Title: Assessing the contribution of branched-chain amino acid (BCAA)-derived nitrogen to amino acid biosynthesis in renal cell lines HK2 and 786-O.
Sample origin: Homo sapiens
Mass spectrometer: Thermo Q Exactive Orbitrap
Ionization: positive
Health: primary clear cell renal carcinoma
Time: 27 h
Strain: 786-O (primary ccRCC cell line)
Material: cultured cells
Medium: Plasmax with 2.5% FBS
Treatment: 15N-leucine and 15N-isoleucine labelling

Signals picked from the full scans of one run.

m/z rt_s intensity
335.094 554 3.2e5
343.152 554 2.4e5
234.133 554 2.2e5
111.055 554 1.0e5
144.138 554 8.4e4
203.052 556 3.3e5
114.055 556 2.3e5
108.080 556 2.3e5
152.128 556 2.2e5
226.107 556 1.3e5
614.481 556 1.1e5
416.054 557 2.7e5
346.030 557 2.5e5
376.268 557 2.1e5
328.186 557 1.5e5
236.149 557 1.5e5
123.040 557 1.4e5
100.075 558 4.3e5
90.091 558 2.7e5
157.073 558 2.4e5
101.059 558 2.1e5
128.953 559 5.4e5
102.127 561 5.4e5
142.159 562 5.3e5
87.078 563 7.1e5
131.081 565 5.8e5
235.024 566 9.3e5
264.142 566 6.7e5
496.215 566 3.0e5
98.984 567 8.0e5
115.050 567 4.0e5
416.196 568 1.0e6
87.078 568 8.6e5
520.248 570 3.4e5
673.298 571 1.1e6
132.108 573 9.2e5
578.413 573 2.6e5
646.280 575 8.9e5
124.997 575 4.4e5
553.167 576 8.6e5
474.176 577 7.0e5
132.102 577 5.7e5
139.017 578 1.0e6
748.279 578 7.3e5
440.059 578 6.3e5
344.167 578 5.5e5
261.604 580 9.0e5
408.642 580 7.8e5
221.018 580 7.0e5
86.095 580 4.3e5
469.197 581 7.8e5
98.983 581 7.5e5
98.982 581 5.9e5
473.168 582 7.4e5
302.073 582 5.6e5
132.120 583 4.0e5
411.092 583 2.1e5
98.984 585 8.7e5
116.070 586 7.6e5
384.065 586 1.6e5
270.147 587 3.3e5
147.983 587 2.8e5
177.054 589 2.8e5
156.129 589 1.0e5
157.073 590 6.2e5
234.917 590 2.6e5
365.145 590 1.8e5
570.455 590 1.8e5
81.044 591 2.0e5
309.203 592 3.0e5
95.060 592 2.1e5
335.094 592 2.0e5
117.091 592 1.9e5
94.065 592 1.5e5
108.055 592 1.4e5
306.180 592 8.5e4
88.075 594 8.6e5
610.182 594 2.1e5
289.255 594 1.8e5
408.367 594 1.7e5
202.921 594 1.6e5
99.055 595 2.5e5
452.394 595 2.5e5
405.198 595 1.5e5
262.143 595 8.7e4
207.158 596 1.8e5
112.087 596 1.7e5
82.052 596 1.6e5
275.257 596 1.5e5
375.198 596 1.5e5
142.086 596 1.5e5
348.027 596 1.3e5
263.073 597 2.5e5
141.138 597 1.9e5
198.185 597 1.9e5
131.081 597 1.5e5
79.021 597 1.3e5
614.482 597 8.0e4
147.068 599 5.6e5
438.377 599 2.9e5
147.092 599 2.4e5
213.022 599 2.2e5
424.362 599 2.1e5
142.122 599 2.0e5
84.063 599 1.7e5
112.120 599 1.6e5
142.117 599 7.9e4
350.113 600 4.3e5
367.163 600 3.3e5
90.091 600 2.5e5
346.030 601 2.8e5
130.031 601 1.5e5
337.108 601 1.5e5
102.055 603 5.0e5
359.090 603 3.3e5
146.092 603 2.6e5
130.062 603 2.0e5
193.058 603 1.3e5
151.047 604 1.1e6
191.040 604 9.5e5
448.141 604 6.1e5
380.145 604 3.9e5
131.047 604 3.8e5
166.097 604 2.6e5
527.141 604 1.8e5
129.127 604 1.6e5
232.040 604 9.5e4
152.031 605 6.5e5
358.163 605 5.6e5
220.169 605 1.7e5
147.081 606 9.7e5
185.032 606 3.5e5
195.122 606 3.3e5
147.065 606 2.4e5
231.032 606 2.2e5
570.455 606 2.2e5
147.089 606 2.2e5
526.430 606 2.1e5
239.148 606 2.0e5
125.090 606 1.7e5
492.182 606 1.6e5
364.340 606 9.2e4
445.163 608 7.1e5
147.058 608 6.4e5
147.096 608 5.0e5
130.036 608 4.5e5
251.184 608 4.4e5
130.066 608 3.1e5
258.098 608 2.4e5
556.440 608 1.5e5
138.066 608 1.5e5
345.075 608 8.4e4
402.127 609 5.5e5
132.101 609 3.5e5
147.125 609 2.8e5
130.090 609 2.3e5
177.024 609 1.8e5
380.336 609 1.8e5
141.091 609 1.6e5
98.984 610 7.5e5
97.991 610 7.3e5
155.042 610 5.1e5
147.094 610 5.0e5
237.910 610 3.1e5
172.096 610 2.5e5
147.168 610 2.4e5
156.083 610 2.1e5
81.044 610 1.9e5
87.055 610 1.8e5
388.111 610 1.6e5
134.057 610 1.4e5
317.192 610 1.2e5
184.081 610 8.9e4
172.116 611 8.5e5
147.071 611 7.7e5
251.069 611 3.8e5
322.153 611 1.6e5
108.080 611 1.5e5
538.161 611 1.5e5
227.102 611 1.2e5
212.086 613 2.8e5
244.117 613 1.5e5
430.070 613 1.4e5
171.061 613 1.3e5
170.096 613 1.0e5
87.044 614 9.7e5
405.208 614 7.5e5
105.067 614 2.5e5
158.096 614 1.2e5
252.066 614 1.1e5
237.169 614 1.1e5
304.299 614 1.1e5
367.149 614 1.1e5
247.226 614 9.7e4
306.245 614 9.7e4
172.169 614 9.5e4
136.104 614 8.3e4
122.096 615 2.0e5
174.992 615 1.9e5
170.117 615 1.5e5
416.054 615 1.5e5
274.909 615 1.2e5
540.445 615 1.2e5
237.195 615 1.1e5
253.014 615 1.1e5
496.418 615 1.1e5
167.106 615 1.0e5
143.039 615 9.7e4
684.200 615 9.5e4
128.953 616 8.9e5
105.953 616 1.7e5
268.892 616 1.2e5
215.125 616 8.7e4
348.989 616 8.6e4
328.186 616 8.4e4
88.075 618 7.7e5
156.138 618 3.3e5
212.084 618 3.1e5
332.998 618 3.1e5
202.921 618 1.7e5
139.050 618 1.6e5
418.051 618 1.4e5
131.081 618 1.3e5
145.097 618 1.3e5
611.182 618 1.2e5
112.050 618 1.1e5
392.286 618 1.1e5
614.482 618 1.0e5
204.123 618 1.0e5
155.117 618 9.0e4
333.188 618 8.6e4
105.067 619 4.9e5
128.070 619 2.8e5
132.094 619 2.5e5
310.234 619 2.3e5
256.165 619 2.0e5
245.149 619 1.6e5
228.122 619 1.5e5
223.096 619 1.4e5
280.164 619 1.4e5
168.946 619 1.4e5
275.257 619 1.4e5
262.143 619 1.3e5
155.046 619 1.2e5
128.107 619 1.2e5
143.081 619 1.1e5
405.197 619 1.0e5
283.164 619 9.9e4
191.127 619 9.7e4
182.023 619 8.3e4
234.917 620 2.8e5
159.065 620 1.3e5
190.049 620 1.3e5
335.156 620 1.3e5
306.253 620 1.3e5
112.112 620 1.2e5
142.117 620 1.2e5
306.180 620 1.1e5
193.133 620 1.0e5
104.073 620 1.0e5
264.158 620 9.8e4
376.268 620 9.0e4
338.265 620 8.6e4
164.066 621 2.2e5
189.179 621 1.4e5
432.067 621 1.3e5
91.052 621 1.2e5
158.173 621 1.1e5
242.157 621 1.1e5
228.268 621 1.1e5
235.153 621 1.1e5
203.222 621 1.0e5
128.143 621 9.8e4
188.128 621 9.4e4
129.102 621 8.3e4
238.179 621 7.9e4
98.984 623 6.5e5
129.138 623 2.5e5
246.180 623 2.5e5
394.351 623 2.3e5
313.175 623 2.0e5
194.048 623 1.9e5
163.053 623 1.6e5
166.143 623 1.2e5
155.106 623 1.2e5
188.091 623 1.2e5
145.979 623 1.0e5
364.341 623 9.9e4
247.166 623 9.6e4
168.122 623 8.0e4
235.912 624 1.0e6
149.023 624 5.8e5
240.141 624 4.7e5
131.046 624 4.5e5
220.081 624 4.0e5
491.178 624 3.1e5
374.036 624 3.1e5
666.129 624 2.9e5
296.065 624 2.0e5
125.107 624 2.0e5
156.070 624 1.9e5
152.128 624 1.8e5
127.086 624 1.7e5
423.182 624 1.7e5
198.112 624 1.4e5
232.039 624 1.4e5
217.154 624 1.3e5
210.169 624 1.3e5
260.221 624 1.3e5
148.096 624 1.2e5
109.101 624 1.2e5
221.078 624 1.1e5
215.163 624 1.0e5
365.104 624 1.0e5
126.136 624 1.0e5
297.146 624 9.5e4
156.096 624 9.4e4
129.077 624 9.1e4
130.159 625 5.5e5
275.103 625 3.8e5
329.172 625 2.8e5
367.163 625 2.6e5
342.201 625 2.4e5
193.094 625 2.0e5
156.083 625 1.9e5
212.012 625 1.7e5
468.388 625 1.6e5
369.004 625 1.6e5
103.086 625 1.3e5
240.170 625 1.3e5
217.069 625 1.2e5
212.132 625 1.2e5
101.107 625 1.1e5
199.179 625 1.1e5
137.079 625 1.1e5
352.054 626 7.7e5
261.120 626 6.6e5
212.063 626 4.3e5
301.141 626 2.9e5
681.117 626 2.5e5
377.201 626 2.2e5
353.051 626 1.9e5
257.149 626 1.6e5
248.034 626 1.5e5
350.325 626 1.3e5
221.138 626 1.3e5
160.096 626 1.3e5
258.151 626 8.2e4
101.059 628 7.7e5
308.031 628 6.2e5
308.141 628 5.7e5
400.243 628 2.1e5
349.066 628 2.0e5
142.086 628 1.8e5
304.161 628 1.6e5
105.074 629 8.5e5
212.084 629 7.5e5
76.039 629 6.5e5
212.103 629 5.2e5
131.033 629 4.2e5
222.169 629 3.5e5
366.143 629 3.1e5
358.163 629 2.7e5
354.284 629 2.4e5
380.335 629 2.1e5
177.032 629 2.0e5
309.140 629 1.7e5
233.058 630 9.9e5
637.154 630 8.8e5
616.171 630 8.2e5
348.069 630 6.5e5
162.021 630 6.3e5
347.042 630 5.3e5
501.167 630 4.2e5
660.135 630 3.8e5
212.108 630 3.5e5
212.179 630 1.4e5
77.271 630 1.3e5
142.032 630 1.1e5
100.075 631 7.6e5
638.153 631 7.1e5
212.104 631 6.4e5
196.080 631 5.3e5
76.020 631 5.2e5
77.021 631 5.2e5
245.058 631 4.4e5
76.019 631 3.6e5
84.042 631 3.5e5
230.186 631 3.3e5
234.055 631 3.1e5
537.164 631 2.5e5
682.116 631 1.2e5
94.065 631 9.4e4
149.050 633 7.2e5
308.146 633 6.5e5
306.074 633 4.9e5
659.136 633 4.7e5
308.066 633 4.7e5
308.124 633 2.6e5
389.177 633 2.3e5
